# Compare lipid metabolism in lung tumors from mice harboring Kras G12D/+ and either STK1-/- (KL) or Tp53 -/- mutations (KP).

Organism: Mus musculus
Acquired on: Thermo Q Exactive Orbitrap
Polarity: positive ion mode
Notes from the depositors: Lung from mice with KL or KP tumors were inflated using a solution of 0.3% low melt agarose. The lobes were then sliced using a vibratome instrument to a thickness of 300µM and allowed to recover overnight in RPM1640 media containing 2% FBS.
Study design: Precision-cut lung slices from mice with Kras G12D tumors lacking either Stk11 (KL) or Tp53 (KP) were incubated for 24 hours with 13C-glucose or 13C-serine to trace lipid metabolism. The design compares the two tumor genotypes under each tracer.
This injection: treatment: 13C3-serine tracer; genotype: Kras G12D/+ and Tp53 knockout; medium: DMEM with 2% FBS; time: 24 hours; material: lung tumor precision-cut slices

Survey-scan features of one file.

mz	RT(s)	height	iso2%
690.499	336	1.3e6	7
387.192	337	3.1e6	-
381.251	337	1.6e6	-
402.343	337	9.3e5	-
646.473	338	1.8e6	10
353.315	338	9.4e5	-
261.181	338	7.5e5	-
311.126	339	1.9e6	5
685.583	339	1.2e6	-
289.179	339	9.5e5	-
357.310	339	6.2e5	-
441.368	339	6.0e5	-
599.263	339	5.7e5	-
602.447	340	1.9e6	6
332.279	340	1.8e6	-
410.264	340	8.7e5	-
270.315	341	3.0e6	-
411.357	341	9.2e5	-
599.115	341	6.6e5	-
271.274	342	2.3e6	-
396.249	342	7.3e5	-
558.421	343	2.0e6	4
253.216	344	2.9e6	-
371.326	344	6.6e5	-
327.232	344	6.4e5	-
293.208	344	3.2e6	6
288.253	344	1.6e6	-
294.206	344	1.1e6	-
388.305	345	2.5e6	-
514.395	345	2.0e6	-
321.149	345	9.0e5	-
423.358	346	1.6e6	-
343.132	346	7.1e5	-
299.162	347	5.8e5	-
303.231	348	4.5e6	2
470.368	348	1.9e6	5
343.225	348	1.4e6	-
442.352	348	6.4e5	-
449.334	348	1.2e6	8
491.286	349	4.7e6	4
427.353	349	4.4e6	3
327.078	349	1.5e6	-
486.401	349	8.4e5	-
434.311	350	6.5e5	-
279.195	350	7.6e5	-
355.152	351	2.0e6	-
253.214	351	1.7e6	-
426.342	351	1.7e6	5
328.215	351	1.8e6	7
323.266	351	1.5e6	-
352.320	353	4.1e6	2
350.305	353	3.8e6	-
392.313	353	1.1e6	-
334.310	353	8.9e5	-
748.541	353	8.4e5	-
408.308	354	2.5e6	-
291.195	354	2.5e6	-
256.144	354	2.3e6	34
370.295	354	1.9e6	-
382.316	354	1.2e6	-
467.316	354	5.8e5	61
386.326	354	4.1e6	-
644.494	354	1.0e6	-
724.450	354	7.6e5	-
305.247	354	6.1e5	-
341.305	355	1.7e6	-
321.240	355	1.1e6	-
600.467	355	2.4e6	6
704.515	355	1.8e6	9
355.284	355	1.4e6	-
388.341	355	1.3e6	-
680.424	355	1.2e6	-
425.373	355	1.0e6	-
484.384	355	9.2e5	-
283.263	355	6.3e5	-
556.441	356	3.9e6	4
616.176	356	2.7e6	8
297.240	356	2.0e6	-
372.241	356	1.9e6	6
636.398	356	1.4e6	6
399.178	356	1.3e6	-
354.300	356	9.8e5	-
410.323	356	6.8e5	-
631.346	356	5.4e5	-
292.284	356	4.6e6	-
377.196	356	3.1e6	5
592.372	356	2.1e6	-
313.273	357	2.3e6	-
410.264	357	1.1e6	-
517.370	357	7.1e5	-
421.223	357	5.2e6	-
548.346	357	3.3e6	4
429.318	357	2.4e6	-
407.336	357	1.3e6	-
473.344	357	1.2e6	-
321.263	357	1.2e6	-
338.290	357	6.6e5	-
351.264	357	5.6e5	-
363.310	358	6.2e6	2
660.489	358	3.5e6	7
465.249	358	2.7e6	4
399.241	358	1.6e6	-
385.292	358	1.2e6	-
443.204	358	1.1e6	-
388.282	358	1.0e6	-
440.357	358	9.8e5	-
341.266	358	8.9e5	-
443.267	358	8.6e5	-
445.374	358	6.3e5	-
349.273	358	6.0e5	-
406.292	359	1.5e6	-
348.289	359	1.5e6	-
409.311	359	5.8e5	-
384.310	359	2.4e6	-
299.258	359	2.0e6	-
387.329	359	1.0e6	-
443.359	359	5.5e5	-
343.154	360	9.0e5	-
496.422	360	6.4e5	-
365.136	360	6.1e5	-
437.373	360	5.6e6	4
616.462	360	4.5e6	6
269.247	361	1.6e6	-
277.237	361	1.5e6	-
396.332	362	7.6e5	-
274.274	362	3.6e6	-
288.253	362	2.1e6	-
357.147	362	1.3e6	6
414.321	362	1.3e6	-
572.436	363	5.1e6	6
335.165	363	2.1e6	5
330.209	363	6.7e5	-
278.111	363	6.4e5	85
669.322	363	5.4e5	-
466.292	363	5.4e5	-
463.350	364	1.7e6	-
500.417	364	1.2e6	-
342.300	364	6.2e5	-
413.230	365	1.5e6	-
297.242	365	6.4e5	-
440.267	366	8.6e5	-
528.410	366	4.9e6	4
335.279	366	5.5e5	-
396.311	367	2.0e6	-
307.263	367	8.0e5	-
299.269	367	6.0e5	-
546.308	369	2.9e6	5
390.297	369	1.9e6	-
564.319	369	1.3e6	-
586.301	369	1.0e6	-
368.315	369	5.1e6	2
484.384	369	4.7e6	5
427.364	369	8.7e5	-
291.253	370	8.2e5	-
354.300	370	6.4e5	-
489.298	371	3.5e6	4
355.224	371	2.2e6	-
511.280	371	6.8e5	-
417.336	372	2.3e6	4
299.162	372	1.2e6	-
354.230	372	6.1e5	65
440.358	373	4.3e6	3
421.232	373	2.2e6	-
533.336	373	9.0e5	-
289.154	373	1.8e6	-
382.295	374	2.0e6	-
383.204	374	1.3e6	-
361.222	374	5.5e6	2
313.143	374	2.3e6	-
259.154	374	1.2e6	-
337.273	374	1.2e6	-
335.125	374	8.6e5	-
378.248	374	5.5e5	-
579.292	375	1.8e6	6
459.354	375	1.5e6	-
619.285	375	6.5e5	-
476.303	376	2.3e6	-
627.292	376	1.8e6	8
621.303	376	1.4e6	6
498.285	376	1.3e6	-
304.289	376	1.2e6	-
643.285	376	1.0e6	-
597.303	376	9.9e5	-
667.285	376	7.4e5	-
603.292	376	2.6e6	6
458.292	376	2.4e6	-
422.287	376	1.6e6	-
361.273	376	1.2e6	-
440.282	376	1.0e6	-
645.303	376	8.6e5	-
385.273	376	7.9e5	-
396.332	377	3.0e6	-
440.337	377	1.1e6	-
492.308	377	1.1e6	-
339.157	377	8.2e5	-
379.305	377	7.7e5	-
482.404	377	6.0e5	-
718.530	377	5.6e5	-
399.394	377	1.1e6	-
330.263	377	7.1e5	-
301.141	378	3.2e6	-
281.247	378	1.2e6	-
474.309	378	6.5e5	-
273.185	378	3.6e6	-
332.279	378	9.2e5	-
490.290	378	9.1e5	-
305.247	378	7.7e5	-
339.289	379	1.2e6	-
371.334	379	7.2e5	-
674.504	379	9.3e5	-
546.282	379	7.6e5	12
385.305	379	6.1e5	-
371.164	380	7.2e5	-
455.384	381	7.2e5	-
349.180	381	1.9e6	-
335.279	381	1.8e6	-
352.305	381	1.4e6	-
400.305	381	1.1e6	-
557.287	382	1.3e6	-
509.287	382	9.9e5	-
491.276	382	8.7e5	-
344.225	382	7.7e5	-
393.308	382	5.1e6	-
630.478	382	1.7e6	9
539.276	382	1.4e6	-
579.269	382	8.1e5	-
531.269	382	5.6e5	-
340.284	383	8.7e5	-
530.287	383	5.5e5	-
348.289	384	4.8e6	2
443.359	384	7.5e5	-
355.284	384	6.8e5	-
406.292	385	9.7e5	-
586.452	385	2.8e6	6
308.279	385	7.2e5	-
291.253	386	2.4e6	-
446.326	386	8.4e5	-
420.310	386	7.1e5	-
542.324	387	6.8e5	-
422.326	387	5.6e5	-
368.316	388	3.8e6	-
490.290	388	5.5e6	3
299.305	388	9.6e5	-
424.303	388	5.9e5	-
390.297	389	9.2e5	-
542.426	389	3.7e6	5
443.339	389	1.8e6	30
655.315	389	1.2e6	-
483.332	389	5.6e5	31
573.303	390	3.4e6	6
595.285	390	2.1e6	6
372.346	391	5.2e6	3
354.336	391	3.3e6	-
394.329	391	3.1e6	-
276.289	391	2.1e6	-
356.246	391	1.2e6	-
336.326	391	9.7e5	-
431.395	391	8.3e5	-
281.245	391	8.8e5	-
383.183	391	6.5e5	-
500.277	391	6.2e5	-
498.282	393	8.9e5	18
426.261	393	8.0e5	-
498.399	393	4.0e6	4
280.263	393	9.2e5	-
501.292	393	6.8e5	-
634.452	394	5.7e5	-
298.274	395	1.4e6	-
542.324	395	1.6e6	5
429.379	396	3.5e6	-
584.473	396	7.6e5	-
303.289	397	3.7e6	-
485.287	397	3.5e6	-
467.276	397	3.4e6	3
383.246	397	2.6e6	4
320.316	397	2.4e6	-
313.273	397	2.3e6	-
507.269	397	2.0e6	-
449.266	397	1.3e6	-
335.294	397	1.3e6	-
400.272	397	1.3e6	-
405.228	397	1.2e6	-
408.287	397	7.6e5	-
454.373	398	3.5e6	4
540.447	398	1.7e6	5
334.310	398	1.7e6	-
258.243	398	1.2e6	-
590.426	398	6.4e5	-
620.403	398	5.8e5	-
496.420	398	3.1e6	5
452.277	398	7.5e5	-
258.206	398	5.8e5	-
532.351	399	3.3e6	5
262.193	399	1.9e6	35
576.377	399	1.1e6	-
457.349	399	6.9e5	-
369.125	399	5.7e5	-
488.325	399	4.9e6	4
364.342	399	4.4e6	2
444.298	399	3.6e6	4
347.315	399	3.6e6	-
408.368	399	3.4e6	2
452.394	399	3.3e6	4
391.341	399	1.5e6	-
449.254	399	1.4e6	-
351.298	399	7.4e5	-
469.399	399	7.3e5	-
493.280	400	8.5e5	-
386.326	400	2.1e6	-
500.276	400	1.7e6	-
339.289	400	9.9e5	-
581.308	401	1.9e6	7
599.319	401	1.0e6	-
621.300	401	7.1e5	-
487.355	401	2.7e6	-
655.315	401	7.6e5	-
482.324	402	1.8e6	-
410.347	402	2.4e6	-
363.196	402	1.0e6	-
385.178	402	6.7e5	-
546.399	403	7.7e5	-
403.232	403	2.9e6	-
329.159	403	1.4e6	-
361.222	403	6.7e5	-
358.240	403	6.2e5	-
422.287	403	5.7e5	-
336.325	404	7.1e5	-
308.294	404	6.3e5	-
600.350	404	5.6e5	-
394.329	404	4.8e6	-
354.336	404	4.2e6	-
442.352	404	2.8e6	-
324.289	404	2.6e6	-
524.298	404	2.5e6	-
431.395	404	1.4e6	-
397.331	404	7.8e5	-
516.306	405	5.0e6	4
666.433	405	1.1e6	9
348.289	406	5.7e6	-
443.357	406	1.2e6	-
272.258	406	7.4e5	-
349.293	406	2.4e6	-
406.292	406	1.4e6	-
644.494	406	7.5e5	-
445.308	407	8.5e5	-
366.321	407	1.2e6	-
502.373	407	8.4e5	-
452.277	409	2.1e6	-
511.303	409	1.1e6	-
493.292	409	8.8e5	-
281.247	409	6.1e5	-
533.284	409	5.5e5	-
471.379	409	1.6e6	-
493.361	409	8.9e5	-
530.427	409	6.5e5	-
313.321	410	2.8e6	-
312.289	410	6.1e5	-
542.321	410	2.8e6	-
559.323	410	1.4e6	5
472.342	410	1.2e6	-
600.467	411	9.4e5	8
332.320	411	1.4e6	-
566.321	412	2.2e6	-
614.332	412	1.6e6	6
454.329	412	9.6e5	-
590.321	412	8.9e5	-
574.339	412	5.4e6	6
592.350	412	2.8e6	6
452.313	412	5.7e5	-
482.324	413	5.7e6	3
509.337	413	2.7e6	-
458.347	413	7.0e5	-
399.330	413	6.8e5	-
504.306	413	6.6e5	-
486.349	413	6.5e5	-
305.268	413	1.8e6	-
322.295	413	6.3e5	-
387.129	414	5.7e5	-
556.441	415	1.3e6	6
409.378	415	9.4e5	-
613.515	415	5.5e5	-
539.311	415	9.2e5	-
478.293	416	5.4e6	4
517.329	416	5.3e6	4
412.342	416	7.6e5	-
500.274	416	7.2e5	-
465.368	417	9.4e5	-
548.274	417	8.3e5	-
382.262	417	7.3e5	-
526.292	417	5.8e6	7
524.274	417	2.4e6	-
348.274	417	2.2e6	-
611.499	417	7.5e5	-
361.273	417	6.6e5	-
445.308	418	5.4e6	4
410.266	418	1.2e6	-
467.290	418	6.9e5	-
311.294	418	2.3e6	-
471.379	420	3.4e6	4
512.415	420	1.7e6	5
